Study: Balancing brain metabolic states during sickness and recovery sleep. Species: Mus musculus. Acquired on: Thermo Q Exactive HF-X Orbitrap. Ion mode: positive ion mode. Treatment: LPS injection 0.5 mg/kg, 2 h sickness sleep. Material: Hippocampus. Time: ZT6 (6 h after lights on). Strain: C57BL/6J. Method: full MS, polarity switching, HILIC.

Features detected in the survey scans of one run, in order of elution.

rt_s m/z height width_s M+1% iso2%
633 529.9846 9.8e5 10 10 -
633 529.9720 7.9e5 9 24 14
633 871.0601 7.7e5 7 24 -
633 346.1257 4.8e5 9 - -
633 262.0504 4.0e5 26 - -
633 302.0594 3.2e5 9 - -
633 453.0836 3.0e5 10 - -
634 122.0811 3.2e6 9 - -
634 124.0869 2.8e6 114 - -
634 727.1225 1.3e6 8 25 -
634 422.0355 1.3e6 11 14 -
634 212.0893 5.6e5 20 - -
634 212.0902 5.4e5 15 - -
634 768.0669 4.6e5 7 25 -
634 683.9662 3.7e5 10 - -
634 365.0620 3.7e5 9 - -
634 562.0106 3.5e5 11 - -
634 402.0207 2.8e5 9 - -
634 91.0147 2.8e5 9 - -
635 386.0468 1.9e6 10 10 -
635 442.0422 5.4e5 9 - -
635 522.0083 2.8e5 11 - -
635 581.9856 2.5e5 9 - -
636 540.0288 1.2e6 10 13 -
636 538.0829 5.8e5 8 15 -
638 624.0944 3.0e5 7 - -
639 243.0739 1.4e6 10 - -
640 242.6418 1.6e6 10 28 -
640 744.0820 5.3e5 9 30 -
640 128.0706 2.8e5 11 - -
642 98.9842 3.8e6 6 - -
642 283.0187 3.3e6 7 7 -
642 127.0390 2.8e6 7 6 -
642 225.0158 2.7e6 7 7 -
642 207.0053 1.2e6 7 - -
642 243.0264 7.4e5 8 - -
642 298.9925 4.8e5 7 - -
642 109.0284 4.1e5 9 - -
642 372.5445 3.8e5 8 - -
642 364.0996 2.6e5 8 - -
642 260.0764 2.5e5 5 - -
643 278.0633 4.1e6 8 6 -
643 521.0662 1.9e6 6 13 -
643 458.9824 5.9e5 7 - -
643 339.0140 5.1e5 7 - -
643 543.0481 4.1e5 6 - -
644 205.1182 4.9e5 7 - -
644 205.0025 4.7e5 7 - -
644 375.1143 4.0e5 8 - -
644 478.9566 3.4e5 7 - -
644 360.1495 3.3e5 10 - -
644 418.9898 3.0e5 8 - -
645 184.0733 4.6e6 10 - -
645 198.9531 2.5e6 12 - -
645 437.0005 2.4e6 8 7 -
645 263.0871 1.9e6 8 11 -
645 408.1608 1.9e6 5 - -
645 343.0534 1.3e6 5 - -
645 709.7898 5.2e5 9 - -
645 254.9483 4.5e5 11 - -
645 236.9378 4.1e5 11 - -
646 84.0444 5.2e6 7 - -
646 287.0871 2.2e6 6 13 -
646 552.8443 1.7e6 4 - -
646 102.0549 1.6e6 8 - -
646 86.0600 1.4e6 102 - -
646 91.0542 9.5e5 497 - -
646 657.0251 8.8e5 4 - -
646 76.2730 7.6e5 6 - -
646 241.0817 6.2e5 4 - -
646 612.9642 5.4e5 5 - -
646 394.8910 5.0e5 4 - -
646 404.0250 4.5e5 8 - -
646 212.1199 4.3e5 44 - -
646 136.0393 3.2e5 6 - -
647 135.1015 3.0e6 100 - -
647 76.2737 5.7e5 7 - -
647 621.0663 5.0e5 7 - -
647 306.0947 4.2e5 6 - -
647 269.0766 4.1e5 7 - -
648 158.0448 8.9e5 8 - -
648 280.1621 3.8e5 11 - -
648 155.1066 3.3e5 42 - -
648 362.9638 2.7e5 4 - -
648 249.0716 2.5e5 7 - -
649 176.9892 4.9e6 12 - -
649 176.9655 4.7e6 13 - -
649 193.9913 2.2e6 13 - -
649 621.5681 1.0e6 8 - -
649 123.0402 5.9e5 21 - -
651 352.9219 3.4e6 16 - -
651 415.9305 3.1e6 13 14 13
651 219.0009 1.5e6 20 - -
651 176.9608 1.4e6 13 - -
651 194.9947 1.4e6 17 - -
651 545.9250 1.2e6 13 - -
651 352.9146 8.0e5 16 - -
651 241.9643 6.8e5 11 - -
651 187.0002 6.1e5 7 - -
651 338.3414 5.1e5 148 - -
651 193.9844 5.1e5 16 - -
651 572.8147 5.0e5 18 - -
651 136.1049 2.6e5 50 - -
652 95.9966 2.2e6 11 - -
652 257.9774 2.1e6 22 - -
652 239.9669 1.9e6 18 - -
652 140.0107 1.5e6 17 - -
652 726.8314 1.5e6 13 - -
652 621.1922 1.2e6 10 59 -
652 220.0019 6.3e5 13 - -
652 315.9414 5.1e5 21 - -
652 409.8522 4.7e5 8 - -
652 376.9009 4.6e5 10 - -
652 78.3165 4.5e5 16 - -
652 314.9437 4.2e5 10 - -
652 238.9885 3.4e5 12 - -
653 88.2322 5.5e6 13 - -
653 550.8680 4.5e6 12 15 -
653 88.2331 4.1e6 13 - -
653 194.9817 1.7e6 19 - -
653 392.9146 1.3e6 16 - -
653 97.0049 7.9e5 14 - -
653 132.2228 7.5e5 11 - -
653 132.2244 7.2e5 10 - -
653 902.7953 6.5e5 10 - -
653 897.8526 4.3e5 4 - -
653 193.1335 4.0e5 91 - -
653 80.9732 3.7e5 11 - -
654 374.9041 3.3e6 13 - -
654 552.8560 2.0e6 13 - -
654 721.8885 8.6e5 8 - -
654 238.0377 7.4e5 9 - -
654 140.9495 5.6e5 12 - -
654 581.8095 5.0e5 13 - -
654 95.9953 4.2e5 12 - -
654 351.0144 4.2e5 12 - -
654 354.8708 3.9e5 13 - -
654 904.7847 3.4e5 11 - -
654 78.9939 3.3e5 16 - -
655 176.9747 5.2e6 11 - -
655 352.9450 2.7e6 11 - -
655 376.8928 2.5e6 22 - -
655 352.9916 1.3e6 13 - -
655 172.0968 3.0e5 116 - -
656 176.9667 5.3e6 19 - -
656 193.9925 2.6e6 19 - -
656 176.9836 1.7e6 14 - -
656 176.9572 1.5e6 14 - -
656 193.9746 1.4e6 16 - -
656 194.0121 6.1e5 14 - -
656 193.9817 5.6e5 21 - -
656 352.9708 5.3e5 16 - -
656 352.9096 4.1e5 20 - -
656 113.0231 2.6e5 14 - -
657 176.9640 1.9e6 20 - -
657 176.9796 1.7e6 18 - -
657 710.0763 1.2e6 16 - -
657 613.1586 1.0e6 8 - -
657 193.9893 7.8e5 18 - -
657 194.0069 6.3e5 22 - -
657 193.9858 3.9e5 18 - -
657 195.0039 3.9e5 20 - -
658 194.0203 1.9e6 23 - -
658 307.5845 1.1e6 10 - -
658 393.9196 8.5e5 23 - -
658 728.8207 7.7e5 11 - -
658 537.1648 5.8e5 35 - -
658 177.9773 5.2e5 20 - -
658 194.0133 3.7e5 12 - -
658 594.8251 2.6e5 6 - -
658 144.0655 2.4e5 44 - -
659 308.0810 6.3e5 10 - -
659 352.9839 5.2e5 12 - -
659 410.9456 3.7e5 19 - -
659 348.0699 3.7e5 10 - -
661 621.3174 1.3e6 17 - -
661 176.2887 7.5e5 18 - -
661 176.9288 6.5e5 9 - -
661 212.1002 4.3e5 41 - -
661 176.9995 4.1e5 19 - -
662 95.9966 1.4e6 11 - -
662 621.4430 9.1e5 47 - -
662 544.4566 3.5e5 58 - -
662 193.9489 2.8e5 12 - -
662 215.0942 2.5e5 37 - -
663 709.9333 1.3e6 16 - -
663 373.5525 4.6e5 9 - -
664 710.3631 7.3e5 30 - -
664 247.1663 5.1e5 7 - -
664 165.1134 2.9e5 32 - -
664 177.0072 2.8e5 30 - -
665 126.1025 2.9e6 12 - -
665 260.1966 2.9e6 11 15 -
665 709.7902 1.1e6 7 - -
665 263.0871 8.7e5 8 - -
665 164.0668 3.0e5 17 - -
666 621.1926 1.0e6 4 - -
666 109.0760 7.8e5 14 - -
666 710.5060 4.8e5 11 - -
666 245.0767 2.9e5 10 - -
667 249.0716 7.0e5 7 - -
667 119.0855 4.1e5 56 - -
668 176.9534 2.0e6 9 - -
668 352.8850 5.5e5 16 - -
670 176.2886 3.5e5 10 - -
671 205.1545 1.2e6 12 - -
671 74.0964 6.3e5 47 - -
671 212.0711 3.6e5 25 - -
671 735.2137 3.5e5 10 - -
672 193.9934 1.2e6 7 - -
672 212.0887 5.4e5 12 - -
672 828.2555 3.8e5 12 - -
672 375.2234 2.5e5 8 - -
673 95.9966 7.6e5 17 - -
673 259.9662 4.8e5 51 - -
674 188.1155 1.1e6 9 13 -
674 464.1428 3.9e5 6 - -
674 129.1103 2.8e5 85 - -
674 176.2888 2.6e5 11 - -
674 120.0655 2.5e5 55 - -
675 710.2203 7.5e5 19 - -
675 219.0009 6.0e5 25 - -
675 714.8089 4.5e5 19 - -
675 225.1313 2.6e5 38 - -
676 104.0982 1.1e6 4 - -
676 104.1150 7.0e5 8 - -
676 259.0212 3.2e5 8 - -
677 176.9912 1.8e6 13 - -
677 104.1045 9.5e5 8 - -
677 714.7250 3.6e5 36 - -
677 309.0941 3.6e5 31 - -
678 444.0311 1.5e6 9 - -
678 176.9508 1.4e6 17 - -
678 709.6466 3.4e5 9 - -
678 126.0549 3.0e5 243 - -
680 193.9928 9.4e5 19 - -
680 619.9951 3.4e5 7 - -
681 714.5578 3.7e5 11 - -
682 104.1152 1.7e6 6 - -
682 104.1093 1.1e6 7 - -
682 104.0987 8.9e5 10 - -
682 104.0998 7.4e5 7 - -
682 195.9770 5.4e5 37 - -
682 148.0968 4.0e5 403 - -
682 193.1335 3.5e5 291 - -
682 104.1126 3.4e5 13 - -
682 212.1029 3.0e5 12 - -
683 659.5920 3.9e5 7 - -
683 354.9141 2.8e5 36 - -
683 211.0965 2.4e5 28 - -
684 104.1101 4.7e5 11 - -
685 714.6406 5.8e5 8 - -
685 122.0712 2.9e5 16 - -
686 129.0182 9.1e5 8 - -
686 139.0025 7.9e5 8 - -
686 147.0288 4.2e5 9 - -
686 193.0342 3.6e5 9 - -
686 157.0132 3.1e5 8 - -
686 194.0076 2.6e5 12 - -
687 111.0076 3.0e5 8 - -
689 265.1115 5.5e5 18 - -
689 414.8619 3.8e5 60 - -
689 158.0448 3.0e5 46 - -
690 212.0892 5.3e5 42 - -
690 213.0946 3.7e5 68 - -
690 89.0709 3.3e5 10 - -
692 132.1019 2.7e6 108 - -
692 127.0389 2.5e5 13 - -
693 516.9667 8.6e5 10 - -
693 406.1449 3.4e5 8 - -
693 692.9303 2.7e5 8 - -
694 322.9923 4.0e6 9 7 -
694 341.0030 1.9e6 8 5 -
694 176.9902 1.6e6 8 - -
694 176.9504 6.2e5 6 - -
694 614.7718 4.7e5 10 - -
694 224.0764 2.6e5 8 - -
695 122.0811 2.5e6 8 - -
695 194.0196 6.1e5 12 - -
695 352.9884 4.1e5 12 - -
695 212.1203 3.9e5 41 - -
696 492.8774 3.5e5 8 - -
696 176.9615 3.1e5 19 - -
697 333.9402 7.9e5 9 - -
697 316.9137 5.8e5 10 - -
699 621.1923 7.5e5 7 - -
700 175.1442 1.2e6 10 11 -
700 193.9755 5.7e5 10 - -
701 194.1174 5.2e5 297 - -
701 212.1010 5.0e5 267 - -
701 250.0378 2.5e5 16 - -
702 122.0811 2.9e6 8 - -
702 128.1069 2.7e6 17 - -
702 176.9524 1.4e6 7 - -
703 98.9841 2.3e6 11 - -
703 176.9909 1.2e6 6 - -
704 114.0662 3.8e6 30 - -
704 193.9925 7.6e5 21 - -
704 352.9222 7.0e5 19 - -
704 152.0705 5.1e5 40 - -
704 424.1016 3.0e5 8 - -
705 176.9542 6.9e5 7 - -
706 176.9897 1.3e6 8 - -
706 194.0196 5.1e5 12 - -
706 352.9883 3.8e5 12 - -
708 434.8803 4.1e5 20 - -
708 456.8496 3.9e5 16 - -
709 176.9669 1.5e6 25 - -
709 321.9123 9.6e5 21 - -
709 178.1335 3.0e5 19 - -
710 176.9515 1.2e6 7 - -
710 258.9165 3.9e5 19 - -
711 130.0499 2.8e6 27 - -
711 275.9431 6.0e5 20 - -
712 128.1069 2.6e6 12 - -
712 176.9521 1.2e6 6 - -
712 352.9477 5.0e5 15 - -
712 95.9965 3.8e5 10 - -
712 212.0696 3.6e5 10 - -
713 122.0811 2.5e6 16 - -
713 203.1502 2.4e6 12 8 -
713 632.8134 3.0e5 18 - -
714 98.9841 2.1e6 7 - -
714 176.9668 1.2e6 10 - -
714 352.9514 2.5e5 13 - -
715 397.9201 5.5e5 61 - -
715 340.0189 2.8e5 8 - -
717 523.9975 4.2e5 9 - -
718 124.0968 2.2e6 128 - -
718 98.9841 2.2e6 6 - -
718 176.9900 1.3e6 13 - -
718 406.1451 6.2e5 8 - -
718 194.0196 4.9e5 13 - -
718 352.9883 3.8e5 13 - -
718 212.1200 3.4e5 12 - -
718 322.9922 2.7e5 12 - -
719 176.9758 1.8e6 29 - -
719 352.9475 5.9e5 24 - -
719 212.0901 4.1e5 9 - -
719 95.9965 3.1e5 7 - -
720 516.9667 8.5e5 9 - -
721 341.0030 2.3e6 8 6 -
721 334.9240 4.5e5 45 - -
721 692.9306 4.2e5 9 - -
721 358.0294 4.0e5 10 - -
722 128.1069 2.4e6 37 - -
722 212.0901 4.6e5 8 - -
723 510.8881 2.7e5 101 - -
724 135.1015 2.5e6 4 - -
724 193.9757 4.6e5 13 - -
725 98.9841 2.3e6 6 - -
725 193.9934 4.8e5 4 - -
725 238.0239 4.5e5 15 - -
725 168.0688 2.6e5 18 - -
728 104.0706 4.6e6 15 - -
728 132.1019 2.6e6 15 - -
729 95.9965 3.3e5 8 - -
730 176.9667 1.4e6 18 - -
731 122.0811 2.3e6 6 - -
732 84.0807 5.0e5 10 - -
732 194.0197 4.4e5 19 - -
732 212.1198 3.3e5 22 - -
733 352.9884 3.3e5 20 - -
734 198.9531 2.4e6 8 - -
734 176.9900 1.2e6 12 - -
736 98.9841 2.0e6 20 - -
736 130.0862 9.0e5 15 - -
737 104.0705 5.4e6 13 - -
737 114.0662 3.5e6 16 - -
737 212.0901 4.3e5 18 - -
737 95.9966 4.2e5 12 - -
738 176.9665 1.3e6 13 - -
738 352.9227 6.2e5 22 - -
738 193.9927 5.8e5 26 - -
738 212.0889 4.8e5 24 - -
739 122.0811 2.6e6 8 - -
740 176.9757 1.2e6 120 - -
740 176.9516 1.1e6 9 - -
740 352.9477 5.1e5 187 - -
742 86.0600 1.9e6 24 4 5
745 114.0662 3.6e6 8 - -
745 132.1019 3.0e6 10 - -
745 122.0811 2.7e6 9 6 -
745 103.0865 6.3e5 12 - -
745 212.0699 3.8e5 17 - -
745 352.8811 3.6e5 61 - -
745 100.1120 3.4e5 18 - -
745 176.9798 3.1e5 16 - -
746 176.9523 1.1e6 10 - -
746 276.1955 6.1e5 295 - -
746 193.9757 4.3e5 17 - -
748 401.8787 5.5e5 16 - -
748 95.9965 2.5e5 8 - -
750 104.0705 5.3e6 7 - -
750 135.1015 2.5e6 9 - -
751 171.1128 2.8e6 125 - -
751 352.9229 5.6e5 37 - -
751 176.9843 2.7e5 13 - -
752 194.0007 1.4e6 4 - -
752 193.9926 4.6e5 37 - -
